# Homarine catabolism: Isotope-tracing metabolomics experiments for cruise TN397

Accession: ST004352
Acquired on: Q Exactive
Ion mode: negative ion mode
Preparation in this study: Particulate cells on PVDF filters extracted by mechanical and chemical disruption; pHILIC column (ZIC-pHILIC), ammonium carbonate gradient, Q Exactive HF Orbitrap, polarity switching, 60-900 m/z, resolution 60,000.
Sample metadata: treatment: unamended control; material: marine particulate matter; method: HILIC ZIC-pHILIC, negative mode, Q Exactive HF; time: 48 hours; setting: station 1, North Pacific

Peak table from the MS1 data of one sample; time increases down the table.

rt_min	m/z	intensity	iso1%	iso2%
4.60	134.055	5.1e4	-	-
4.61	62.984	2.4e5	-	-
4.61	174.067	7.0e4	-	-
4.64	91.021	3.4e5	-	-
4.64	123.988	5.2e4	-	-
4.66	61.978	1.2e5	-	-
4.66	95.975	5.3e4	-	-
4.67	61.018	4.0e5	-	-
4.67	61.961	2.0e5	-	-
4.67	62.013	1.4e5	-	-
4.67	61.027	1.3e5	-	-
4.67	188.057	1.0e5	-	-
4.67	181.937	9.2e4	-	-
4.67	124.033	6.4e4	-	-
4.67	226.959	5.9e4	-	-
4.67	91.039	5.4e4	-	-
4.69	72.016	7.3e4	-	-
4.69	151.039	4.8e4	-	-
4.70	204.089	1.4e5	-	-
4.70	211.074	9.8e4	-	-
4.70	115.029	9.8e4	-	-
4.70	117.045	9.7e4	-	-
4.70	199.170	8.2e4	-	-
4.70	144.975	8.2e4	-	-
4.70	239.140	6.4e4	-	-
4.73	90.970	4.7e4	-	-
4.75	114.935	9.3e4	-	-
4.75	134.894	5.5e4	-	-
4.78	79.956	6.7e4	-	-
4.78	227.202	6.2e4	-	-
4.79	125.035	2.2e5	-	-
4.79	154.087	1.1e5	-	-
4.79	293.176	5.9e4	-	-
4.79	117.928	5.4e4	-	-
4.79	96.909	4.7e4	-	-
4.81	96.056	4.8e5	-	-
4.81	160.062	2.6e5	-	-
4.81	123.067	2.6e5	-	-
4.81	161.046	2.4e5	-	-
4.81	84.008	2.4e5	-	-
4.81	146.035	2.3e5	-	-
4.81	104.024	2.3e5	-	-
4.81	107.037	2.2e5	-	-
4.81	158.047	2.2e5	-	-
4.81	98.035	2.1e5	-	-
4.81	114.019	1.9e5	-	-
4.81	96.008	1.9e5	-	-
4.81	173.046	1.9e5	-	-
4.81	202.073	1.8e5	-	-
4.81	213.089	1.6e5	-	-
4.81	94.040	1.5e5	-	-
4.81	149.083	1.5e5	-	-
4.81	137.046	1.4e5	-	-
4.81	123.019	1.3e5	-	-
4.81	155.036	1.3e5	-	-
4.81	93.045	1.3e5	-	-
4.81	147.030	1.2e5	-	-
4.81	94.004	1.2e5	-	-
4.81	93.020	1.1e5	-	-
4.81	183.067	1.1e5	-	-
4.81	158.072	1.1e5	-	-
4.81	143.035	1.0e5	-	-
4.81	80.024	1.0e5	-	-
4.81	146.054	1.0e5	-	-
4.81	176.057	9.7e4	-	-
4.81	187.073	9.6e4	-	-
4.81	97.003	9.5e4	-	-
4.81	112.051	9.4e4	-	-
4.81	134.059	8.6e4	-	-
4.81	170.047	8.5e4	-	-
4.81	124.059	8.3e4	-	-
4.81	150.030	7.8e4	-	-
4.81	228.089	7.8e4	-	-
4.81	205.072	7.3e4	-	-
4.81	179.057	6.9e4	-	-
4.81	189.089	6.8e4	-	-
4.81	119.048	6.6e4	-	-
4.81	131.043	6.0e4	-	-
4.81	178.073	5.4e4	-	-
4.82	82.960	6.4e4	-	-
4.84	128.034	6.3e4	-	-
4.84	78.918	4.2e4	-	-
4.85	213.089	9.3e4	-	-
4.85	196.062	8.5e4	-	-
4.85	135.038	5.3e4	-	-
4.85	174.937	4.0e4	-	-
4.85	78.966	4.0e4	-	-
4.87	122.035	3.9e5	-	-
4.87	80.916	7.6e4	-	-
4.87	137.071	6.4e4	-	-
4.87	123.030	4.2e4	-	-
4.89	68.024	1.2e5	-	-
4.89	85.040	1.0e5	-	-
4.89	147.056	5.0e4	-	-
4.93	99.055	5.9e4	-	-
4.95	214.081	1.4e5	-	-
4.95	191.057	5.1e4	-	-
4.96	122.035	4.7e5	-	-
4.96	210.059	1.7e5	-	-
4.96	248.766	5.7e4	-	-
